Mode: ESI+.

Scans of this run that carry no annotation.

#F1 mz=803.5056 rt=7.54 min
#m/z;intensidad
133.0825;13
145.1117;7
177.1144;11
201.0742;9
247.0553;10
267.2658;9
275.9811;8
311.2790;7
312.2564;13
312.3054;10
313.3007;12
367.2547;9
379.1731;8
417.3545;9
427.2819;8
482.0015;8
489.3418;7
500.0071;8
507.3097;7
539.3959;7
551.2952;8
599.1024;8
625.3024;7
649.4423;7
690.5876;9
699.3735;8
744.4792;12
747.0290;9
763.0499;7
783.4996;7
799.5336;8
800.5547;9
801.0357;8
801.4873;12
801.5431;14
803.5047;100

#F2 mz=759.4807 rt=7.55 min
#m/z;intensidad
126.0434;7
163.1142;3
177.1130;4
282.7097;3
283.0157;4
303.1078;4
311.2965;11
312.3025;6
312.3528;3
313.3025;3
320.2006;4
337.1085;3
353.2375;4
390.3437;4
396.3558;6
457.9804;3
491.3349;3
506.2960;6
527.4283;4
559.3282;5
643.9924;4
684.1279;4
684.4163;4
688.0432;3
696.9775;4
699.3637;3
705.5197;6
709.4312;5
722.3396;3
743.4050;4
757.0040;16
757.3043;3
757.5858;3
759.4800;100

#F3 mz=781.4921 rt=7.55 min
#m/z;intensidad
184.0625;7
227.1295;6
239.0982;10
239.1810;7
249.1731;8
269.0009;7
279.1152;6
281.2021;8
311.2951;28
312.0276;12
312.2975;9
313.2913;6
313.3166;12
399.2904;6
420.1582;6
445.2232;7
468.2731;9
477.3456;7
511.3306;8
673.0196;8
679.1504;8
682.8781;8
692.9995;7
707.0477;6
712.2590;6
713.1691;8
740.2926;8
769.1487;6
769.5482;7
776.9510;7
777.5283;20
778.8240;6
779.0114;26
779.4126;9
779.5550;12
781.4927;100

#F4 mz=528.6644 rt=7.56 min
#m/z;intensidad
80.9429;30
153.0485;28
169.0794;22
187.1490;35
207.0567;28
211.1369;25
221.1203;23
222.1465;25
229.1608;18
256.8306;25
257.1561;20
261.1551;42
269.0850;38
273.0783;28
273.1701;20
321.1633;30
331.1111;26
343.1839;24
344.2558;25
368.2482;23
381.2074;29
409.3309;20
458.3334;22
469.1760;18
469.3307;22
487.3666;30
512.2495;25
512.3839;24
525.2140;19
525.3643;69
525.8460;71
526.3587;100
528.6635;80

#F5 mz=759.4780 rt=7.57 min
#m/z;intensidad
145.1022;9
147.1148;7
177.1074;11
184.0893;9
213.2202;8
221.1427;9
243.1506;7
245.1512;9
285.2777;8
287.0814;7
309.1901;7
311.2953;19
312.3061;13
377.1630;6
377.2325;8
410.2028;8
432.1960;9
444.9884;7
484.2826;7
497.3803;8
516.8531;6
545.3469;6
559.4205;8
570.9206;9
596.2145;6
596.3466;7
619.3299;6
626.9724;7
637.0409;7
693.9575;7
700.3554;7
743.4131;9
757.0277;9
757.4807;11
757.5134;22
759.4857;100

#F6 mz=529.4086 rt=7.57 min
#m/z;intensidad
89.0589;3
106.0402;2
135.1154;2
137.0061;3
139.1475;2
157.1228;2
165.0388;3
171.1171;2
187.1511;2
210.1087;3
242.1882;4
251.0447;3
265.1591;3
313.1935;2
315.2276;3
335.3301;2
337.3159;2
363.1703;2
408.0656;2
413.3080;2
415.8953;2
418.2213;2
433.3046;3
444.3459;2
460.9298;4
463.0151;3
490.1628;3
523.4385;3
526.3301;3
526.3814;4
526.8594;4
527.2153;3
527.3568;2
527.4003;2
529.4081;100

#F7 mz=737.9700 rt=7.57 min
#m/z;intensidad
113.1314;8
124.9921;10
131.1024;10
192.1127;8
193.1121;10
203.1903;13
221.1387;10
243.1461;13
249.1779;8
271.1076;9
311.2940;35
312.2953;13
313.2756;10
369.3304;11
399.3615;12
415.8450;9
469.2939;9
483.3600;10
545.3472;8
546.4362;11
548.2662;9
594.3455;8
617.3765;9
623.0377;8
635.3898;8
685.3778;8
706.4443;9
711.0048;9
717.8601;9
734.5613;20
734.9894;17
735.4824;21
735.5495;14
735.9883;8
736.4602;26
737.9692;100

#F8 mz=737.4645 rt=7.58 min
#m/z;intensidad
133.0835;6
166.0912;6
173.9251;5
199.1313;3
237.1239;4
253.0996;4
263.2223;3
309.1996;4
311.2996;10
312.2960;9
356.3079;3
358.1981;3
365.9973;3
366.9013;3
373.0772;3
406.2496;4
427.2594;3
438.2596;3
457.3489;4
461.2108;3
545.3429;3
546.0633;3
571.3754;5
615.3387;4
639.5601;3
703.4363;3
705.2469;5
708.4250;3
731.7853;4
733.5247;9
734.4472;3
734.5206;10
735.0062;3
735.4707;8
735.5327;6
737.4686;100

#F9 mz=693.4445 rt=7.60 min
#m/z;intensidad
85.1011;19
87.0517;7
126.0537;8
133.0854;5
135.0834;8
177.1067;6
267.0486;4
311.2939;26
312.3031;17
323.2137;6
327.0950;5
333.1788;5
360.9557;4
395.2421;5
407.3636;5
413.3600;4
435.1760;6
437.2098;5
506.2743;5
508.3476;5
510.3800;8
531.3478;7
598.3623;5
650.0233;5
658.3824;5
660.9055;5
665.4085;5
677.4426;5
689.5202;7
690.5132;17
690.9552;17
691.2078;5
691.4521;13
691.4888;11
691.5402;9
693.4381;100

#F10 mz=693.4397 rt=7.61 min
#m/z;intensidad
89.0600;4
90.0627;3
131.1088;5
133.0841;5
144.9321;4
159.0931;4
185.1318;3
240.1359;3
243.1170;4
311.0732;4
311.2978;16
312.2992;7
361.0129;3
386.7247;4
443.2580;3
460.3022;3
507.3764;4
546.3474;3
548.2851;4
567.2965;4
613.3649;4
617.3784;3
664.9715;4
677.4852;3
678.4793;4
682.4306;6
689.5019;6
689.6307;3
689.9324;5
690.3793;4
690.4810;8
690.5256;8
690.9782;11
691.4227;4
691.4669;9
693.4342;100

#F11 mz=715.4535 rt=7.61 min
#m/z;intensidad
184.0677;8
199.1085;7
229.0853;5
265.1697;7
270.2132;7
309.1969;5
311.2967;14
312.2859;5
369.2765;6
385.3467;5
387.2534;6
395.2744;5
416.2610;5
439.2909;5
456.3566;4
457.2743;4
458.3018;6
471.2334;5
483.3086;5
501.4377;4
572.3428;6
577.5147;5
588.9756;7
591.3562;7
641.3905;5
656.9918;8
661.4874;4
671.9264;5
676.2198;9
677.4744;6
680.9399;6
697.5298;5
712.3207;5
712.9730;8
713.4726;14
715.4488;100

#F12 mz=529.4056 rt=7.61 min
#m/z;intensidad
101.0584;3
102.8548;3
115.0520;3
149.1291;4
191.1194;5
219.1154;3
220.1374;2
259.1174;3
264.8880;2
285.3124;3
289.1361;3
290.1829;4
295.2351;4
339.2860;5
381.2876;3
479.2729;3
508.3802;2
510.3877;2
525.3730;5
526.4177;5
527.2207;4
527.3117;2
529.4064;100

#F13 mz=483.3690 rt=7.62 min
#m/z;intensidad
80.9470;3
97.1008;4
98.8972;3
113.0844;2
125.0950;7
139.1517;4
151.1537;4
154.0912;3
169.0836;3
177.1139;3
189.1231;3
192.1725;5
193.1170;3
194.8875;4
227.1376;3
232.1362;3
239.1253;4
254.1447;5
282.9896;3
291.1496;4
300.9662;4
313.2756;3
323.3158;3
340.2081;3
351.2024;4
417.3231;4
437.3400;4
445.3639;5
466.3501;3
470.2825;3
476.3343;3
480.3304;3
480.3735;3
481.3310;57
481.8294;30
483.3724;100

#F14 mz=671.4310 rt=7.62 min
#m/z;intensidad
89.0599;6
99.0761;6
102.0638;9
133.0882;5
159.1198;5
222.1517;5
223.1487;5
263.0953;6
311.3013;25
312.2915;7
359.3122;6
367.6805;5
403.3316;5
411.9764;6
425.3349;8
435.2349;5
445.3450;6
463.2537;5
475.2923;4
528.2769;6
532.3912;6
609.4956;5
630.3936;4
645.5897;6
652.4277;4
660.9204;5
668.9376;5
669.4022;9
669.4508;13
669.5071;4
671.4263;100

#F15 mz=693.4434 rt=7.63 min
#m/z;intensidad
85.0997;9
87.0418;6
177.1091;16
191.1051;7
201.1320;7
233.0725;5
289.1826;8
290.9261;6
311.2970;24
312.2878;10
329.3156;10
340.1978;11
367.1968;10
385.2415;8
386.9652;5
399.2481;8
403.2219;9
411.2968;7
447.2721;14
471.3078;5
490.3110;11
502.3163;8
508.2877;5
527.0572;9
554.8599;9
635.4454;6
679.4387;8
689.4753;25
689.5328;6
690.4799;13
690.5020;14
691.1095;11
691.4830;12
693.4413;100

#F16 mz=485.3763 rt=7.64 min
#m/z;intensidad
97.1083;7
98.0755;8
125.0934;10
127.0337;4
133.0857;9
134.0833;7
189.1157;7
191.1810;6
193.1254;5
209.1258;6
222.1434;7
227.1294;7
247.1672;4
288.2776;5
293.0793;6
321.3186;5
421.1890;6
427.2209;6
428.3426;4
428.9323;4
435.2130;5
453.0959;4
469.3621;4
482.3057;10
482.3516;6
483.3315;11
483.3684;47
485.3826;100

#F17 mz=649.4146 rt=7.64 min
#m/z;intensidad
89.0585;3
146.9435;5
151.1114;3
164.1496;4
183.0575;5
221.1046;3
227.0390;3
237.1232;3
251.1823;3
271.2688;4
283.1700;2
300.2462;6
311.2952;10
316.1707;4
323.1494;5
407.3453;6
415.3145;3
455.3722;4
458.3705;3
480.3560;3
503.3784;3
507.2914;3
535.3633;3
588.3709;4
604.8514;2
631.6851;2
642.2476;3
646.4607;3
646.9323;3
647.4658;5
649.4154;100

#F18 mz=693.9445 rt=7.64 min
#m/z;intensidad
184.0731;7
218.2012;11
230.0282;8
230.1671;9
261.0876;8
271.2809;15
283.1697;7
305.9770;12
311.2994;19
316.0396;13
343.3232;9
360.0339;8
369.2904;15
384.0706;8
389.2651;7
417.0208;10
458.7779;8
465.2622;11
475.3350;10
479.3054;10
493.3567;10
494.4659;11
497.3113;9
523.3317;10
525.3518;10
530.3540;8
535.3004;9
635.3965;8
641.2523;8
650.9754;8
682.8499;11
690.4209;9
690.5154;19
691.4429;16
691.4773;16
693.9500;100

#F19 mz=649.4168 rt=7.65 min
#m/z;intensidad
101.0953;6
117.0905;6
133.0897;8
138.1144;5
184.0737;12
197.0848;5
199.1251;8
231.1218;7
238.0952;6
273.1885;6
283.1833;6
286.2643;6
311.2939;27
312.2961;6
314.3072;5
357.1961;6
390.7832;6
399.2306;6
437.2222;8
441.3314;6
444.8239;7
449.3149;6
592.3712;8
599.4734;6
613.4174;10
617.3986;7
630.4278;7
642.3559;5
645.4706;7
646.4193;10
646.4800;9
646.9316;8
647.3810;7
647.4685;10
647.5217;5
649.4108;100

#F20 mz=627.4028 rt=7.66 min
#m/z;intensidad
133.0841;5
200.9397;6
223.0899;6
229.9587;4
232.9232;5
233.2256;5
243.1577;6
246.9436;5
291.2625;5
294.8724;4
299.2351;6
311.2939;20
312.2947;6
333.9430;4
341.2521;5
401.2505;8
421.3427;5
423.3439;5
439.3540;8
460.0082;4
477.0067;5
479.3293;5
495.3793;4
506.3184;4
551.2472;4
571.6627;9
610.4625;5
616.9211;7
624.0371;57
624.0887;11
624.3828;8
625.0201;16
625.0942;7
625.2122;5
625.4269;14
627.4038;100

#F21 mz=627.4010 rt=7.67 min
#m/z;intensidad
81.0555;8
101.0650;6
107.0664;8
124.0822;8
133.0947;8
137.0568;8
173.0803;6
177.1178;9
178.1153;7
180.9821;6
199.0999;6
215.1476;7
237.0883;7
245.9290;7
271.9379;10
311.2887;26
331.9325;9
365.2540;7
424.3559;10
443.3635;7
457.9852;7
474.3875;7
478.9932;10
542.0041;9
560.0424;9
579.3147;8
598.9299;7
615.4434;6
624.0311;86
624.3677;16
624.6345;8
624.8616;6
625.0351;32
625.4042;7
625.4802;7
627.4000;100

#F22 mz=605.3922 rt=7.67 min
#m/z;intensidad
89.0650;6
109.0918;5
127.0742;4
137.1043;6
159.1100;4
191.1318;4
209.1947;4
226.9540;10
246.9306;4
271.2627;6
276.1519;6
281.1357;4
286.1354;5
293.1417;4
311.2954;15
378.8296;4
403.3204;4
412.2009;5
447.3512;4
449.3000;4
469.3601;5
542.4139;4
547.0354;6
548.3796;6
567.9398;6
571.3650;6
584.0728;4
586.4492;8
594.3962;4
602.3581;4
602.4341;7
602.9118;4
603.3064;4
603.3759;9
603.4695;8
605.3922;100

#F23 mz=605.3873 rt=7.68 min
#m/z;intensidad
89.0554;3
133.0857;12
173.1129;4
242.0842;3
271.2678;3
307.1790;3
311.2979;13
313.2794;3
323.2578;4
324.3371;3
343.2484;5
365.2547;4
393.3373;4
395.3358;4
399.2958;4
435.2910;3
485.3242;3
486.3535;3
505.3711;4
516.1945;4
522.8482;4
556.3132;4
558.0016;3
561.4363;4
566.3334;3
571.3680;4
587.0223;3
602.3849;9
602.4401;5
602.5092;8
602.9075;4
603.4128;14
603.8846;5
605.3865;100

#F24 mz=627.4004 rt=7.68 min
#m/z;intensidad
117.0730;6
146.0998;6
147.1113;10
170.1186;8
177.0043;6
183.9582;7
185.0318;6
196.1068;7
199.1310;8
212.9019;9
224.9829;6
243.2154;8
243.9413;7
245.9766;11
281.2008;9
288.9933;7
290.9348;8
309.1924;7
311.2916;15
312.2970;8
321.2310;8
333.2115;6
333.9680;7
335.2050;8
421.3480;11
440.9684;7
542.0145;7
551.3092;12
563.4144;7
616.4063;7
623.0195;16
623.8743;10
624.0272;72
625.0309;18
625.4212;14
627.3948;100

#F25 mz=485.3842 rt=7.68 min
#m/z;intensidad
103.0721;5
133.0761;4
146.9398;6
228.1891;5
229.0810;7
239.2343;4
270.9381;5
282.9878;4
288.7896;3
365.9877;4
437.0036;4
444.8774;3
455.3514;5
459.8114;3
465.3623;4
482.3302;4
482.8181;5
483.2577;3
483.3620;5
483.3855;5
485.3781;100

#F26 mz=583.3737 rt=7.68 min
#m/z;intensidad
82.0735;8
83.0949;13
89.0606;7
176.1537;10
177.1153;6
191.1832;7
199.0049;5
204.9614;6
221.1485;14
269.1715;6
296.0482;10
311.2965;38
331.1647;6
351.2007;5
369.0545;6
373.2412;5
457.0704;6
465.3652;6
494.7795;5
499.2491;6
513.0860;5
526.1146;5
549.4311;6
565.4887;9
572.3719;8
579.3837;6
581.2761;6
581.4019;11
581.4959;6
583.3784;100

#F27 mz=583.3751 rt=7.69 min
#m/z;intensidad
82.9357;2
89.0632;4
103.0737;3
143.1012;3
166.0907;3
177.1153;6
218.0444;2
232.1297;3
243.1516;2
294.2106;3
311.2983;12
312.3066;2
326.1703;2
333.1748;2
379.3178;3
397.0191;2
400.0305;3
445.3849;3
495.3562;3
528.4271;3
541.3016;3
545.3408;4
545.3771;2
558.0128;4
558.3447;2
574.5813;3
580.8406;2
580.8937;5
581.4525;3
581.8526;2
583.3737;100

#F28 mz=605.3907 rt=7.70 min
#m/z;intensidad
134.0617;5
145.0957;8
147.1148;5
157.1226;6
177.1116;7
178.1160;6
285.2744;4
305.1801;4
311.2959;5
320.1922;9
360.0116;4
425.2906;5
426.3417;6
471.3227;5
503.3268;4
549.4045;6
583.8531;7
602.3737;6
602.5486;4
603.3447;4
603.4115;16
605.3870;100

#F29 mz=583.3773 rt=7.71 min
#m/z;intensidad
85.0945;4
133.0841;3
167.1469;3
187.9947;3
193.1256;3
228.1418;3
239.1472;6
263.2343;4
275.2236;4
311.2421;3
311.2942;11
312.3083;3
353.2134;3
366.1962;3
379.1552;4
405.2400;3
423.3763;4
449.3211;3
453.1988;3
456.2825;3
535.3997;3
539.3620;5
558.0101;6
564.4666;3
566.4605;3
580.8273;7
581.4109;11
583.3717;100

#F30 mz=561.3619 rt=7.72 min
#m/z;intensidad
80.9478;3
169.1232;5
205.1384;4
227.0769;6
231.1031;3
235.1698;4
254.1397;5
281.2432;3
281.3021;5
282.3042;5
295.1006;4
299.0642;4
299.2980;3
311.2977;23
331.1328;4
333.1914;4
347.1953;4
422.3029;4
470.1500;6
506.9982;3
540.7528;4
549.6038;3
558.3416;4
558.4385;7
558.8129;4
559.4158;7
559.5189;4
559.6340;3
561.3617;100

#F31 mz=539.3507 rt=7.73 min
#m/z;intensidad
134.0884;8
173.0745;4
177.1158;5
259.1738;6
277.0212;4
282.2812;10
293.1808;6
300.8364;4
345.2581;4
351.2263;3
369.1283;4
381.1290;5
385.2151;5
410.8893;6
460.2063;3
477.3578;3
495.2650;4
522.2270;9
536.8914;5
536.9771;4
537.3716;7
537.7491;4
539.3530;100

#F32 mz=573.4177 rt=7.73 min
#m/z;intensidad
154.9978;80
167.0737;57
183.1140;87
185.0610;67
192.1903;77
197.0812;87
210.1134;77
231.0317;97
254.1400;100
258.1910;53
304.9401;87
311.2443;80
314.2878;97
401.2272;67
426.2568;53
480.1438;63
503.3388;70
515.7512;60
517.8333;90
518.2848;63
554.3963;67
570.3450;67
571.3145;63
571.4191;73

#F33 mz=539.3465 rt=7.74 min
#m/z;intensidad
89.0606;4
107.0697;4
133.0835;3
163.1513;3
198.1866;3
205.0854;4
225.1230;3
253.1975;4
259.0808;3
271.1115;3
284.1838;3
311.2941;13
334.1065;4
363.8125;3
417.3857;3
423.3645;3
427.0549;3
475.7944;2
479.3919;4
491.6756;3
497.2695;3
500.3502;3
510.8379;4
518.3167;3
529.3663;4
532.2526;5
533.1469;3
536.2505;3
536.3433;5
537.1708;3
537.2684;6
537.3046;4
537.3748;31
539.3461;100

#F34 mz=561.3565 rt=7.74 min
#m/z;intensidad
120.9926;10
127.1491;4
183.1187;5
189.9522;4
227.1244;5
262.2100;5
265.1723;6
311.2964;18
361.2376;5
383.1644;4
404.8626;5
491.1959;5
501.3465;5
505.2690;8
508.3147;6
532.8601;6
539.0095;7
558.3265;6
558.8760;7
559.3812;8
559.4198;4
559.5029;5
561.3605;100

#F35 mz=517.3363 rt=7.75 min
#m/z;intensidad
99.1129;4
119.9558;4
175.1019;4
213.0557;5
219.1206;7
257.1784;7
276.1470;4
279.1934;4
287.1582;4
311.2955;19
327.2935;5
328.3576;5
342.2512;4
364.9249;3
370.2492;4
373.2214;5
418.9228;4
441.2726;4
451.3060;4
458.2923;4
475.2802;5
477.3338;4
481.3666;5
481.8585;4
497.3681;4
506.3455;4
514.6683;4
514.8259;4
515.3191;6
515.4019;14
517.3394;100

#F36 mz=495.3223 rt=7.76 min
#m/z;intensidad
97.0969;8
133.0860;10
145.1210;10
177.1103;9
193.0730;9
215.0991;8
221.1241;7
241.1395;8
262.1929;10
267.2729;7
311.3003;20
312.3007;6
318.1854;8
319.9753;5
320.3051;5
337.1067;7
375.8521;6
395.9380;8
454.3289;7
493.2098;7
493.3506;5
495.3254;100

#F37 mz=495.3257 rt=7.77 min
#m/z;intensidad
81.0711;4
108.0721;6
125.0897;7
132.8814;4
147.0987;4
163.1130;4
170.0322;6
175.8710;4
196.9139;3
198.8576;4
261.2640;5
283.1754;3
311.2968;7
311.3329;5
316.0564;5
316.1951;5
323.1643;4
377.3113;4
384.1576;5
421.3780;5
437.1200;4
447.3891;3
448.2126;4
450.8287;4
453.3217;16
454.3327;4
455.2478;3
456.2618;4
457.3258;5
471.4077;3
477.3381;4
479.3448;4
481.3908;5
492.8406;3
493.3530;8
495.3225;100

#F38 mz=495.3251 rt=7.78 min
#m/z;intensidad
87.0768;7
90.9780;7
97.1018;10
119.0878;9
225.0756;9
225.1126;9
225.1460;8
249.1152;7
289.9446;6
296.9826;9
302.9772;6
311.2922;11
312.3049;14
315.1966;5
378.3052;7
404.3040;7
454.3349;5
455.3527;6
457.3784;5
473.3030;8
475.3849;7
492.3021;10
492.3810;6
493.2520;8
493.3583;25
495.3208;100

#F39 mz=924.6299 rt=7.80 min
#m/z;intensidad
153.0888;6
247.1649;4
247.9370;5
259.9455;5
308.9053;5
309.9422;4
334.2439;4
387.2810;6
401.2671;5
406.7975;5
493.3555;5
499.3025;5
517.0739;4
517.1647;5
542.2029;6
570.3547;5
603.2535;4
618.3768;4
637.4308;5
677.9739;6
703.1174;5
709.3888;4
741.4435;5
743.5436;4
754.9653;4
757.7882;4
783.4850;7
828.5513;5
852.8741;6
866.3257;5
921.6257;15
922.0024;15
922.1070;5
922.5925;6
922.6365;10
924.6419;100

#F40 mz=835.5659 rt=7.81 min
#m/z;intensidad
133.1011;2
225.1137;3
244.1670;3
249.2345;2
281.0947;3
326.0304;3
329.0740;3
331.1572;2
347.9782;4
447.0298;3
447.1230;3
471.1036;3
475.2933;4
578.3336;3
605.4089;3
606.5035;2
615.6533;3
643.8010;2
651.5323;2
662.4050;2
665.4667;2
668.0741;2
679.1521;3
711.0917;2
735.9540;3
736.4036;3
772.4661;2
787.9593;2
797.3126;3
827.0119;3
831.3846;2
831.5833;3
831.6277;2
832.5667;4
833.5581;33
835.5744;100
